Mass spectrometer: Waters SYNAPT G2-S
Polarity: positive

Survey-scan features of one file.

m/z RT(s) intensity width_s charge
308.218 504 5.5e3 30 -
292.202 504 4.7e3 33 -
833.241 504 3.3e3 54 1
243.170 504 2.9e3 47 -
112.113 504 2.7e3 22 -
100.076 504 2.7e3 42 -
171.150 504 2.1e3 30 -
451.954 504 1.9e3 30 -
761.217 504 1.4e3 22 -
204.103 504 1.2e3 26 -
387.270 504 1.2e3 22 -
290.207 504 1.1e3 22 -
108.012 509 8.1e3 12 -
556.261 509 5.7e3 26 -
421.185 509 5.7e3 16 -
398.024 509 5.5e3 42 -
255.145 509 5.2e3 17 -
411.163 509 3.2e3 26 -
189.135 509 2.9e3 37 -
643.328 509 2.6e3 17 -
128.018 509 2.0e3 12 -
398.032 512 8.9e3 12 -
310.129 512 8.4e3 34 -
148.097 512 8.1e3 16 -
539.020 512 7.5e3 16 -
132.102 512 6.8e3 26 -
795.057 512 6.4e3 18 -
273.018 512 6.2e3 12 -
641.312 512 5.3e3 34 -
523.046 512 5.3e3 12 -
366.214 512 5.3e3 12 -
148.004 512 4.5e3 12 -
813.027 512 4.3e3 21 -
127.040 512 3.5e3 35 -
298.187 512 3.0e3 77 -
452.190 512 2.8e3 21 -
426.173 512 2.6e3 25 -
689.314 512 2.2e3 16 -
520.338 516 6.7e3 39 1
524.370 516 5.8e3 39 -
797.416 516 5.5e3 26 -
371.132 516 5.4e3 25 -
308.090 516 4.9e3 26 -
544.338 516 4.6e3 30 -
568.338 516 4.4e3 35 -
522.354 516 4.4e3 39 -
472.178 516 3.9e3 56 -
464.266 516 3.7e3 30 -
819.402 516 3.7e3 16 -
542.195 516 3.5e3 18 -
292.118 516 3.3e3 30 -
215.103 516 3.3e3 51 -
758.568 516 3.1e3 47 -
826.262 516 2.9e3 25 -
155.082 516 2.6e3 30 -
512.210 516 2.5e3 21 -
197.092 516 2.5e3 37 -
782.566 516 2.3e3 34 -
166.087 516 1.7e3 26 -
617.362 521 8.7e3 21 -
227.103 521 7.7e3 23 -
184.074 521 6.6e3 30 -
206.102 521 6.2e3 21 -
625.301 521 4.8e3 30 1
188.092 521 4.6e3 34 -
835.373 521 4.4e3 21 -
537.171 521 3.7e3 25 -
526.223 521 3.4e3 21 -
739.204 521 3.2e3 44 -
687.308 521 3.2e3 21 -
560.309 521 3.2e3 47 -
583.248 521 3.0e3 21 -
375.119 521 2.9e3 39 -
511.285 521 2.7e3 47 -
243.095 521 2.5e3 21 -
810.286 521 2.2e3 21 -
192.123 525 8.0e3 30 -
391.101 525 8.0e3 14 -
518.321 525 7.7e3 26 -
165.066 525 7.0e3 18 -
407.076 525 6.6e3 21 -
180.102 525 6.4e3 18 -
447.249 525 6.1e3 21 -
558.293 525 5.0e3 23 -
640.273 525 4.9e3 21 -
431.276 525 4.7e3 21 -
359.264 525 4.3e3 21 -
291.069 525 4.1e3 18 -
562.326 525 3.7e3 30 -
542.322 525 3.7e3 25 -
539.222 525 3.4e3 30 -
153.067 525 3.1e3 37 -
806.569 525 3.1e3 51 -
311.132 525 2.7e3 30 -
350.121 525 2.7e3 30 -
591.316 525 2.4e3 21 -
366.095 525 2.3e3 44 -
126.055 525 2.2e3 30 -
546.352 525 2.2e3 30 -
306.181 530 7.7e3 18 -
162.077 530 7.4e3 23 -
162.113 530 6.5e3 26 -
181.098 530 6.4e3 23 -
430.302 530 6.3e3 30 -
486.320 530 6.0e3 23 -
551.300 530 4.9e3 18 -
505.775 530 4.8e3 34 2
306.119 530 4.2e3 21 -
574.219 530 3.6e3 30 -
590.194 530 3.4e3 21 -
196.097 530 3.2e3 39 -
169.098 530 3.1e3 26 -
556.254 530 2.8e3 30 -
358.252 534 6.8e3 74 -
209.092 534 6.2e3 21 -
217.119 534 4.9e3 34 -
226.119 534 3.4e3 34 -
130.050 539 7.7e3 16 -
221.086 539 5.5e3 12 -
169.061 539 3.0e3 47 -
229.087 542 8.6e3 12 -
436.051 542 7.7e3 21 -
228.081 542 6.8e3 21 -
392.061 542 4.8e3 16 -
370.100 542 4.6e3 21 -
255.091 542 2.9e3 16 -
113.108 542 2.0e3 16 -
268.264 542 1.4e3 26 -
567.386 546 4.9e3 25 1
319.242 546 2.0e3 26 -
419.242 546 1.9e3 21 -
220.107 546 1.7e3 16 -
338.256 546 1.6e3 16 -
731.396 551 3.5e3 18 3
310.175 551 3.1e3 34 -
312.192 551 2.6e3 21 -
284.331 551 2.3e3 51 -
253.130 551 2.0e3 18 -
460.249 551 2.0e3 26 -
355.069 551 2.0e3 21 -
226.180 551 1.9e3 18 -
194.118 551 1.6e3 30 -
138.055 551 1.3e3 17 -
832.238 555 8.4e3 30 -
235.119 555 7.8e3 21 -
833.239 555 7.6e3 26 1
213.124 555 5.0e3 26 -
147.078 555 4.3e3 23 -
240.232 555 4.3e3 60 -
283.123 555 4.0e3 26 -
492.259 555 3.9e3 17 -
208.170 555 3.4e3 39 -
369.249 555 3.3e3 35 -
655.320 555 2.7e3 25 -
166.087 555 2.0e3 21 -
695.370 555 1.6e3 25 -
169.134 555 1.5e3 17 -
423.257 555 1.5e3 21 -
606.297 555 1.5e3 25 -
281.051 555 1.5e3 21 -
776.376 555 1.4e3 21 -
348.012 560 8.4e3 21 -
310.131 560 4.4e3 17 -
203.103 560 4.1e3 17 -
752.376 560 3.8e3 30 -
612.182 560 1.2e3 39 -
361.365 560 1.2e3 39 -
283.063 564 6.3e3 21 -
796.519 564 1.9e3 25 -
514.534 564 1.5e3 135 -
552.238 564 1.4e3 21 -
156.043 569 2.6e3 39 -
483.219 569 1.1e3 21 -
201.934 572 9.0e3 12 -
288.075 572 7.1e3 12 -
381.251 572 3.1e3 30 -
779.148 572 2.9e3 21 -
690.186 576 1.4e3 42 -
160.902 576 1.2e3 46 -
189.907 581 3.6e3 14 -
431.869 581 3.5e3 26 -
351.068 581 3.4e3 17 -
151.951 581 2.7e3 14 -
249.004 581 2.4e3 21 -
224.822 581 1.1e3 26 -
319.910 585 4.9e3 17 -
539.767 585 4.4e3 17 -
403.854 585 3.7e3 17 -
541.764 585 2.2e3 17 -
222.824 585 2.2e3 26 -
212.852 585 9.2e2 37 -
695.787 590 8.8e3 17 -
499.832 590 7.8e3 17 -
597.809 590 7.7e3 17 -
835.693 590 7.7e3 17 -
833.696 590 6.7e3 21 -
655.851 590 5.8e3 26 -
459.897 590 5.3e3 21 -
363.919 590 5.1e3 17 -
637.743 590 5.0e3 17 -
735.720 590 5.0e3 17 -
795.759 590 4.9e3 17 -
515.864 590 4.7e3 17 -
559.872 590 4.6e3 22 -
555.798 590 3.3e3 17 -
265.942 590 3.3e3 17 -
737.721 590 3.2e3 17 1
653.775 590 3.2e3 21 -
639.744 590 3.2e3 17 -
501.831 590 3.1e3 17 -
657.848 590 2.5e3 17 -
192.907 593 5.9e3 17 -
775.652 593 4.3e3 17 -
768.731 593 3.5e3 17 -
822.703 593 2.6e3 17 -
679.673 593 1.7e3 21 -
736.714 593 1.5e3 21 -
388.860 598 9.2e3 21 -
844.606 598 9.1e3 21 1
748.627 598 8.9e3 12 -
512.739 598 8.9e3 21 -
176.932 598 8.4e3 17 -
414.762 598 8.4e3 17 -
566.707 598 8.1e3 21 -
764.659 598 7.9e3 21 -
550.676 598 7.8e3 26 -
316.786 598 7.6e3 33 -
468.730 598 7.0e3 26 -
488.836 598 6.4e3 17 -
626.747 598 5.9e3 21 -
664.684 598 5.6e3 21 -
568.706 598 4.9e3 21 -
667.763 598 4.8e3 17 -
724.724 598 4.8e3 17 -
430.794 598 4.8e3 17 -
776.647 598 4.5e3 21 -
797.616 598 3.6e3 12 -
802.596 598 3.0e3 21 -
766.654 598 2.2e3 21 -
246.004 598 2.1e3 21 -
677.679 598 1.9e3 21 -
416.761 598 1.7e3 21 -
815.587 598 1.6e3 21 -
318.786 598 1.1e3 21 -
590.611 602 8.3e3 17 -
454.697 602 7.3e3 38 -
272.977 602 6.8e3 17 -
592.609 602 6.7e3 17 -
508.665 602 5.9e3 21 -
606.642 602 4.0e3 21 -
688.588 602 3.5e3 21 -
344.999 606 4.4e3 16 -
754.779 611 5.0e3 14 2
462.266 611 3.2e3 51 -
170.093 611 2.6e3 47 -
480.277 611 1.8e3 43 -
392.115 611 1.6e3 16 -
705.129 611 1.1e3 16 -
124.088 614 3.0e3 56 -
168.077 619 8.1e3 14 -
357.250 619 5.0e3 43 -
260.197 619 3.2e3 38 -
474.753 619 3.1e3 21 -
307.044 619 3.1e3 38 -
178.108 619 2.6e3 22 -
239.114 619 2.3e3 60 -
171.149 619 1.7e3 30 -
241.155 619 1.7e3 38 -
497.236 619 9.0e2 21 -
229.155 623 7.0e3 21 -
304.197 623 6.1e3 16 -
236.149 623 3.7e3 12 -
735.806 623 3.1e3 17 2
781.388 623 1.3e3 30 -
302.160 628 8.6e3 21 -
283.122 628 3.9e3 30 -
310.082 628 2.9e3 21 -
697.265 628 2.6e3 21 -
848.439 628 2.1e3 26 -
211.071 628 1.4e3 17 -
265.112 628 1.4e3 26 -
701.409 628 1.1e3 30 -
256.082 632 5.5e3 12 -
329.074 632 4.2e3 16 -
255.096 632 2.7e3 16 -
822.378 632 2.1e3 30 -
611.183 632 1.8e3 77 -
458.471 632 1.2e3 56 -
246.182 635 5.3e3 42 -
424.117 635 3.0e3 16 -
330.058 635 2.6e3 16 -
171.077 635 1.2e3 38 -
281.051 635 9.2e2 46 -
268.052 640 5.3e3 33 -
686.201 640 3.1e3 33 -
208.170 640 2.7e3 35 -
213.124 640 2.5e3 38 -
116.071 640 2.0e3 55 -
118.087 640 1.7e3 51 -
298.187 640 1.6e3 60 -
804.391 640 1.3e3 38 -
758.220 644 7.2e3 30 1
832.239 644 5.3e3 30 1
434.117 644 5.3e3 17 -
144.103 644 5.1e3 47 -
279.686 644 4.2e3 25 -
627.201 644 3.2e3 30 -
511.298 644 2.9e3 17 -
429.245 644 2.3e3 17 -
761.221 644 2.0e3 55 -
666.130 649 3.7e3 14 -
138.056 653 8.9e3 12 -
258.135 653 7.1e3 12 -
312.059 653 4.8e3 26 -
578.303 653 3.4e3 17 -
199.037 658 8.4e3 16 -
186.077 658 6.0e3 12 -
204.087 658 4.4e3 25 -
232.083 658 4.2e3 16 -
126.056 658 3.5e3 21 -
328.113 658 2.5e3 30 -
244.093 658 1.4e3 39 -
254.019 661 9.0e3 12 -
274.092 661 5.2e3 34 -
422.126 661 4.0e3 35 -
175.120 661 3.1e3 44 -
484.275 661 2.8e3 26 -
265.085 665 8.6e3 21 -
395.058 665 5.8e3 26 -
177.087 665 5.7e3 21 -
310.176 665 5.3e3 25 -
130.087 665 2.2e3 65 -
762.216 665 1.3e3 26 -
684.201 670 6.1e3 60 -
760.219 670 5.0e3 21 -
685.202 670 4.4e3 63 -
610.184 670 3.6e3 77 -
300.203 670 2.8e3 81 -
240.232 670 2.7e3 26 -
263.124 670 2.5e3 30 -
809.009 674 9.1e3 26 -
687.198 674 1.9e3 65 -
629.822 679 8.3e3 18 -
288.107 679 5.7e3 25 -
818.447 679 2.3e3 25 -
331.111 683 6.9e3 18 -
119.011 683 4.4e3 25 -
362.104 683 3.3e3 18 -
414.954 688 8.4e3 21 -
493.163 688 3.7e3 21 -
353.093 688 3.0e3 17 -
191.041 688 2.4e3 26 -
226.905 691 8.5e3 17 -
200.041 691 7.5e3 26 -
515.145 691 4.4e3 21 -
245.063 691 2.9e3 21 -
627.890 691 2.3e3 25 -
267.045 695 4.0e3 26 -
572.107 695 1.8e3 26 -
833.396 700 2.0e3 30 -
250.892 700 1.8e3 21 -
314.964 704 6.0e3 43 -
296.954 704 5.4e3 25 -
290.884 704 2.3e3 21 -
356.856 704 1.8e3 21 -
759.217 713 3.9e3 30 -
261.144 713 3.7e3 35 -
264.091 713 2.1e3 34 -
827.395 713 1.4e3 30 -
426.991 718 9.2e3 13 -
286.990 718 8.3e3 18 -
696.359 718 1.7e3 21 -
225.087 722 8.4e3 18 -
291.118 722 6.9e3 18 -
471.183 722 6.7e3 18 -
120.967 722 6.3e3 21 -
208.061 722 6.2e3 18 -
453.170 722 4.5e3 26 -
333.086 722 3.7e3 34 -
407.228 722 2.5e3 18 -
297.144 722 2.5e3 39 -
792.378 722 2.3e3 21 -
794.374 722 2.2e3 39 -
773.373 722 1.5e3 39 -
231.043 725 8.2e3 21 -
177.033 725 7.9e3 16 -
246.080 725 6.8e3 35 -
685.202 725 4.7e3 52 1
832.237 725 4.4e3 115 -
242.642 725 4.0e3 25 -
230.096 725 2.9e3 21 -
240.232 725 2.9e3 65 -
186.106 725 2.6e3 21 -
831.404 725 1.8e3 43 -
365.203 730 8.0e3 14 -
760.219 730 3.7e3 52 1
834.241 730 3.4e3 112 1
156.077 730 2.8e3 52 -
842.409 730 1.8e3 30 -
100.076 734 8.1e3 51 -
